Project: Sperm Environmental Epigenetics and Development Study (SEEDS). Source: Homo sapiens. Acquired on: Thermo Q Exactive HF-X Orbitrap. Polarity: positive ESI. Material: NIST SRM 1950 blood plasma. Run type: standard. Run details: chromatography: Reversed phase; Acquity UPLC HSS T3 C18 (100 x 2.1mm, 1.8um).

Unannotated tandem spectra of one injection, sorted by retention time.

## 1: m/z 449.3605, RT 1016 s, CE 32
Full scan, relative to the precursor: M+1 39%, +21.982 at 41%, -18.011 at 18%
#Ion m/z	Abundance (%)
80.948	5
81.070	4
82.944	4
83.011	3
95.086	5
371.195	4
431.359	5
449.361	100

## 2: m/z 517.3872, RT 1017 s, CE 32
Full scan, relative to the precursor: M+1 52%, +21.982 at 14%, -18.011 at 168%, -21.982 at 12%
#Ion m/z	Abundance (%)
80.948	4
81.070	3
95.087	3
115.892	2
169.127	2
215.747	2
237.145	13
247.172	4
265.177	4
275.203	4
293.212	9
295.227	3
302.791	3
303.233	7
321.242	10
367.264	6
403.282	6
517.388	100

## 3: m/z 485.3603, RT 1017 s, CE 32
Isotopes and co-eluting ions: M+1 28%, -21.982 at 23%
#Ion m/z	Abundance (%)
53.926	3
72.937	2
80.948	3
313.956	6
467.382	7
485.367	100

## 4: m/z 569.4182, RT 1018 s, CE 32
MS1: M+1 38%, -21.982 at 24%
#Ion m/z	Abundance (%)
79.017	1
80.949	1
137.051	1
167.068	1
302.980	1
417.172	1
418.174	1
423.968	1
492.221	1
513.397	1
551.417	2
569.425	100

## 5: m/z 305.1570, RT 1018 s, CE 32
#Ion m/z	Abundance (%)
51.940	4
67.935	7
84.937	2
201.866	8
202.874	19
203.879	6
216.889	3
217.861	2
218.868	24
219.875	7
220.884	28
221.887	3
230.868	2
234.899	5
242.905	4
277.854	2
290.962	8
305.158	100

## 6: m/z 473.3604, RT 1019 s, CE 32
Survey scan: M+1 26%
#Ion m/z	Abundance (%)
80.948	1
302.792	2
426.286	1
429.341	3
473.362	100

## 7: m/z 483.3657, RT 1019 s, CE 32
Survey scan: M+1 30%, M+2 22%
#Ion m/z	Abundance (%)
80.948	1
120.832	1
329.247	2
465.405	1
483.365	100

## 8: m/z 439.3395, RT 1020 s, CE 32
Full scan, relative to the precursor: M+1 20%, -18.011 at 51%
#Ion m/z	Abundance (%)
80.948	5
160.991	11
169.033	6
172.991	7
175.006	9
176.985	12
183.048	5
187.007	8
189.021	4
191.001	12
201.023	5
205.018	6
302.790	5
343.195	54
361.207	58
375.221	9
379.216	23
439.342	100

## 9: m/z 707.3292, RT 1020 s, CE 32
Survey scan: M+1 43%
#Ion m/z	Abundance (%)
59.050	3
80.948	13
152.071	3
184.075	4
194.083	5
297.124	2
329.241	9
330.245	2
373.138	16
388.161	15
403.186	100
492.212	20
508.205	2
524.240	8
555.257	3
556.264	3
611.240	4

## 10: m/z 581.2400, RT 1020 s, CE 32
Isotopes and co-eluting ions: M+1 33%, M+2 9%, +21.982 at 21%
#Ion m/z	Abundance (%)
184.073	41
225.102	25
237.103	7
241.098	8
251.118	12
253.096	87
283.108	14
295.107	100
297.123	67
328.144	7
402.181	13
446.177	7
447.181	11
449.198	7
463.212	47
522.224	19
537.250	40
581.234	73

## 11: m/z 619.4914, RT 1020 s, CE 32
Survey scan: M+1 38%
#Ion m/z	Abundance (%)
337.234	3
339.250	77
619.490	100

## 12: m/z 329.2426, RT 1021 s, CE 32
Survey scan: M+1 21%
#Ion m/z	Abundance (%)
98.984	5
174.992	1
227.116	1
240.091	1
254.106	1
255.112	3
269.128	1
297.125	3
314.123	1
329.241	100

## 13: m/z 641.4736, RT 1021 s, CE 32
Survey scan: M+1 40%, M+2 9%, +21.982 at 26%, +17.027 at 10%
#Ion m/z	Abundance (%)
325.212	4
361.232	100
641.472	39

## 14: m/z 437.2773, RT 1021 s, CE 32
#Ion m/z	Abundance (%)
116.984	9
131.001	11
145.016	10
158.995	27
170.995	19
173.011	30
174.990	31
177.005	11
181.052	11
185.013	15
187.026	15
189.005	30
199.029	12
203.021	12
341.198	97
359.208	100
373.224	19
377.220	34

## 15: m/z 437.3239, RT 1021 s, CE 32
#Ion m/z	Abundance (%)
131.000	11
145.016	11
158.995	28
167.037	11
170.996	22
173.011	33
174.990	37
177.005	12
185.013	19
187.027	17
189.006	36
199.026	12
203.020	14
341.198	98
359.209	100
373.223	18
377.221	32
437.328	99

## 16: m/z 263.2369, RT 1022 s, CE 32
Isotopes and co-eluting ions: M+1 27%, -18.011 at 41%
#Ion m/z	Abundance (%)
67.054	14
81.070	25
93.070	15
95.085	28
107.086	12
109.101	23
119.087	11
121.101	23
123.117	14
133.101	18
135.117	17
147.117	16
149.133	10
161.132	10
163.148	9
175.147	9
245.227	49
263.241	100

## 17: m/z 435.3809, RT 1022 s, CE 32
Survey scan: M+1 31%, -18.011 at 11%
#Ion m/z	Abundance (%)
80.948	1
90.977	1
95.086	1
153.054	1
302.799	1
339.198	1
357.209	2
361.204	1
403.234	1
417.369	2
435.381	100

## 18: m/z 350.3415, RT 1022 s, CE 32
#Ion m/z	Abundance (%)
67.935	8
80.949	7
201.868	15
202.874	71
218.868	64
219.874	8
220.884	61
230.869	12
234.903	8
258.865	13
272.983	9
274.979	14
286.935	10
304.942	74
322.956	100
336.966	9
340.965	9
350.346	67

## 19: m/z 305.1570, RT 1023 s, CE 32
#Ion m/z	Abundance (%)
51.940	4
67.935	7
84.937	2
102.948	2
201.866	8
202.874	20
203.880	7
216.890	4
217.859	2
218.868	26
219.876	10
220.884	31
221.884	3
230.866	3
234.899	6
242.906	4
290.962	10
305.158	100

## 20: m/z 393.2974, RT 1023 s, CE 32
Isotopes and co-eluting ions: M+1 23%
#Ion m/z	Abundance (%)
95.086	1
109.102	2
149.061	1
281.172	3
302.764	2
379.196	2
393.301	100

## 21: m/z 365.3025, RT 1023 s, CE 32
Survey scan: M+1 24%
#Ion m/z	Abundance (%)
80.948	7
137.844	1
184.863	2
202.873	17
203.052	2
203.878	3
216.890	2
218.868	29
219.871	4
220.885	13
221.885	2
230.867	2
236.877	2
302.780	2
318.922	11
336.932	53
337.934	8
365.303	100

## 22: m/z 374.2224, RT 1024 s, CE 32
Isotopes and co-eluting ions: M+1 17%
#Ion m/z	Abundance (%)
80.948	11
90.977	18
91.984	12
141.082	10
155.962	13
168.034	14
174.989	11
175.988	12
186.010	25
190.004	31
336.159	10
342.201	69
343.106	26
360.207	100

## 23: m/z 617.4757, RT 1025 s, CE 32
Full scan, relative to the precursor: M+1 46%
#Ion m/z	Abundance (%)
227.118	2
257.126	1
285.123	1
286.132	5
287.135	1
297.122	9
298.127	2
299.139	38
300.142	3
319.225	1
335.217	2
337.235	36
339.252	2
581.242	1
583.258	3
584.261	5
585.259	2
617.475	100

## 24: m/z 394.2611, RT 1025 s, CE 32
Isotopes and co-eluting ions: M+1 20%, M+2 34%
#Ion m/z	Abundance (%)
155.995	44
158.011	58
170.011	98
172.027	36
174.006	60
181.053	18
184.028	100
186.043	20
188.022	52
195.068	15
198.043	58
202.037	21
212.058	26
240.089	23
254.105	27
282.136	18
296.151	29
394.261	87

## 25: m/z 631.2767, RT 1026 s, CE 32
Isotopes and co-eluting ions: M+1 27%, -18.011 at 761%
#Ion m/z	Abundance (%)
58.929	18
170.997	21
184.074	100
185.011	45
189.004	33
253.092	25
295.109	29
297.124	51
299.138	67
301.153	20
387.001	18
462.199	72
478.193	29
494.211	80
581.238	42
599.255	47
611.361	20

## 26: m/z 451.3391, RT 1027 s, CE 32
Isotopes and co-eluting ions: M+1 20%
#Ion m/z	Abundance (%)
80.948	5
127.086	2
136.969	2
451.344	100

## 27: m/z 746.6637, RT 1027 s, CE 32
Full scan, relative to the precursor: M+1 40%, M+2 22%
#Ion m/z	Abundance (%)
80.948	33
83.061	22
184.075	100
203.806	20
360.324	52
409.326	97
508.113	27

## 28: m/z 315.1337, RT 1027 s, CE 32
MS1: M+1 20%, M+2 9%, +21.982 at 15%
#Ion m/z	Abundance (%)
200.891	10
201.898	11
223.087	27
225.104	15
227.081	16
239.081	37
240.090	15
241.097	33
242.106	10
254.103	29
255.113	78
265.097	13
269.128	16
270.112	14
283.110	15
285.088	60
299.103	100
300.110	67

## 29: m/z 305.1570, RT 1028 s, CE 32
#Ion m/z	Abundance (%)
51.940	5
67.935	7
84.937	2
201.866	8
202.874	19
203.880	6
216.890	4
218.868	26
219.874	9
220.884	33
221.885	3
230.868	2
232.882	2
234.900	6
242.906	4
277.854	2
290.963	8
305.158	100

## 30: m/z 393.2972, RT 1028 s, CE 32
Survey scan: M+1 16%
#Ion m/z	Abundance (%)
80.948	3
90.975	2
172.855	2
178.902	2
266.978	2
281.176	2
393.303	100

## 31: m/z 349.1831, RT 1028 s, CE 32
#Ion m/z	Abundance (%)
80.948	1
81.070	1
133.842	1
139.015	2
199.872	1
200.879	3
204.801	1
216.873	2
218.888	2
268.989	1
272.982	8
302.946	3
320.959	4
349.182	100

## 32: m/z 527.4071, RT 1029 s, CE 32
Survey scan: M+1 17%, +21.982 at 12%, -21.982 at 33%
#Ion m/z	Abundance (%)
80.948	3
82.944	1
85.027	1
159.117	2
176.923	1
215.904	1
236.238	2
237.985	1
264.269	3
527.408	100

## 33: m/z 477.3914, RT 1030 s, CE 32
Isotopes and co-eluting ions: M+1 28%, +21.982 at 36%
#Ion m/z	Abundance (%)
53.041	2
59.061	6
70.022	2
80.948	5
81.070	2
90.978	4
211.089	3
341.209	4
354.389	2
359.212	5
463.374	5
477.389	100

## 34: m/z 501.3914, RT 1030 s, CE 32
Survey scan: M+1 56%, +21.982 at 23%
#Ion m/z	Abundance (%)
80.948	5
82.945	3
90.977	2
187.223	2
271.251	2
284.898	2
302.796	2
501.390	100

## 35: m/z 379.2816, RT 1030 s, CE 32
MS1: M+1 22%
#Ion m/z	Abundance (%)
113.021	9
307.259	2
379.282	100

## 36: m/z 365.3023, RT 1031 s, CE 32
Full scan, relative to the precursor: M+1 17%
#Ion m/z	Abundance (%)
80.948	5
86.097	17
125.000	8
184.074	100
202.873	17
218.868	32
219.872	6
220.884	13
251.122	6
259.001	8
262.252	7
318.920	11
336.932	56
337.934	10
355.722	18
356.221	7
356.721	41
365.304	89

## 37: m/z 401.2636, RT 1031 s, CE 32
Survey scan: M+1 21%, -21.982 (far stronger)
#Ion m/z	Abundance (%)
116.992	2
311.295	1
329.243	38
401.264	100

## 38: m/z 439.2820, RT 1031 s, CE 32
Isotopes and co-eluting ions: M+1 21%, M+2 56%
#Ion m/z	Abundance (%)
71.084	2
176.985	2
302.827	2
313.140	3
315.155	6
343.194	6
361.200	6
375.227	3
379.211	4
439.277	100

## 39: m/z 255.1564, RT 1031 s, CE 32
#Ion m/z	Abundance (%)
75.935	20
76.933	71
80.948	54
87.080	93
98.984	32
127.036	20
180.922	19
189.006	33
195.104	19
196.956	30
198.877	22
209.014	23
212.880	100
216.891	29
223.093	36
227.025	32
241.039	69

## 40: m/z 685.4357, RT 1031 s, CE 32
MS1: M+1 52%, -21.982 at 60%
#Ion m/z	Abundance (%)
158.966	1
184.072	5
213.787	1
401.266	3
410.195	1
495.663	1
685.435	100

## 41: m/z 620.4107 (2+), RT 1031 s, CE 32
#Ion m/z	Abundance (%)
154.859	2
184.073	2
337.238	3
339.250	100
340.254	33
1217.839	12
1218.847	5

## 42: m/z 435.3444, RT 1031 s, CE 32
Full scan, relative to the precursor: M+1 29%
#Ion m/z	Abundance (%)
80.948	100
81.069	70
90.978	66
95.085	66
237.079	57

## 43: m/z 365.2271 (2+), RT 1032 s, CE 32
#Ion m/z	Abundance (%)
86.096	12
125.000	5
184.074	100
185.080	4
202.874	9
218.869	15
220.884	5
251.123	7
256.004	5
259.002	9
262.254	7
318.172	7
318.920	9
336.932	39
337.937	4
355.722	20
356.222	12
356.721	58

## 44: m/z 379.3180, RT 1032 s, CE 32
#Ion m/z	Abundance (%)
57.924	33
107.081	36
113.021	100

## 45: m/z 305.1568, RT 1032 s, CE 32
#Ion m/z	Abundance (%)
51.940	4
67.935	8
84.938	3
201.866	9
202.873	22
203.880	7
216.889	4
217.861	2
218.868	26
219.875	10
220.884	35
221.886	3
230.866	3
234.900	6
242.906	4
276.853	2
290.963	8
305.158	100

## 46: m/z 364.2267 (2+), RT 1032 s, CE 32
#Ion m/z	Abundance (%)
80.948	6
81.070	6
86.097	9
184.074	32
202.872	11
218.869	16
220.885	5
250.123	6
250.615	5
256.003	27
262.252	11
269.967	6
318.918	9
336.932	43
354.723	12
355.222	100
355.723	35
364.229	7

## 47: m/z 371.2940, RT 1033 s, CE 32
#Ion m/z	Abundance (%)
73.047	14
80.948	18
202.874	62
218.868	34
220.885	29
285.010	20
292.920	15
304.941	70
310.933	39
311.293	20
312.298	100
322.951	83
323.956	13
328.944	14
337.179	16
339.195	18
355.068	14
357.210	30

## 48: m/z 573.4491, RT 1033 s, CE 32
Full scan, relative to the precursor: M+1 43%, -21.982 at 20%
#Ion m/z	Abundance (%)
195.100	1
293.211	3
295.225	4
321.242	3
355.227	2
441.286	1
473.362	2
555.437	5
573.451	100

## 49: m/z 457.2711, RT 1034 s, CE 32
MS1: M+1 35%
#Ion m/z	Abundance (%)
80.948	11
155.031	17
173.042	27
299.182	20
371.939	7
412.870	8
425.326	65
457.268	100

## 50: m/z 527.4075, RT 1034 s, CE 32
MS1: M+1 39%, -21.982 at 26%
#Ion m/z	Abundance (%)
80.948	3
121.101	1
216.113	1
302.806	2
527.406	100

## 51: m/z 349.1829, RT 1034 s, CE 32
#Ion m/z	Abundance (%)
80.948	1
82.944	1
139.016	1
200.879	3
201.882	1
215.023	1
216.873	3
218.888	2
272.982	7
302.796	1
302.947	3
320.960	3
349.182	100

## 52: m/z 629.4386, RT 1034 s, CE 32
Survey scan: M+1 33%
#Ion m/z	Abundance (%)
80.948	21
302.783	8
629.441	100

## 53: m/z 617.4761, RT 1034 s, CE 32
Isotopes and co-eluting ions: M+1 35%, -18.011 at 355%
#Ion m/z	Abundance (%)
80.948	4
104.107	8
205.107	2
219.175	2
319.226	6
337.236	30
339.250	4
617.475	100

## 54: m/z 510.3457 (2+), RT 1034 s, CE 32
#Ion m/z	Abundance (%)
80.948	49
90.091	21
104.107	100
107.826	23
123.783	20
132.358	20
184.074	26
184.174	20
216.435	25
236.237	74
254.248	70
264.271	47
302.785	28
442.298	69
467.874	63
481.913	32
758.174	26
997.709	52

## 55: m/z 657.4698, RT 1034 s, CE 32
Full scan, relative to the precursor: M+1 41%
#Ion m/z	Abundance (%)
71.086	3
73.047	3
73.056	2
85.101	2
138.057	5
239.091	2
441.305	4
551.708	2
657.474	100

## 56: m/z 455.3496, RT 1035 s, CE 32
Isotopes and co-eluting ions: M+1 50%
#Ion m/z	Abundance (%)
80.948	14
113.955	17
171.004	21
217.867	13
315.157	100
329.171	41
423.326	26

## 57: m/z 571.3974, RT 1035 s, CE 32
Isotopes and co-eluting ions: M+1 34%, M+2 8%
#Ion m/z	Abundance (%)
80.948	1
142.837	1
142.864	1
203.053	1
293.210	1
321.241	1
571.398	100

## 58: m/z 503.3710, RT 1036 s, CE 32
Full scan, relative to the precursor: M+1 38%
#Ion m/z	Abundance (%)
55.927	63
80.948	100
89.059	60
90.978	54
95.085	52
97.068	43
189.157	42
299.065	90
325.994	45
349.130	66

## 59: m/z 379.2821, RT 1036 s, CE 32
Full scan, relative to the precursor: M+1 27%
#Ion m/z	Abundance (%)
80.948	18
90.977	11
181.073	11
184.074	24
315.159	12
347.174	19
350.408	16
379.287	100

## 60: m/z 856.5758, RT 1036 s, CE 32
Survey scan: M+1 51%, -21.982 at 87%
#Ion m/z	Abundance (%)
59.943	22
80.948	28
86.096	21
184.074	98
216.145	28
302.785	31
856.565	100
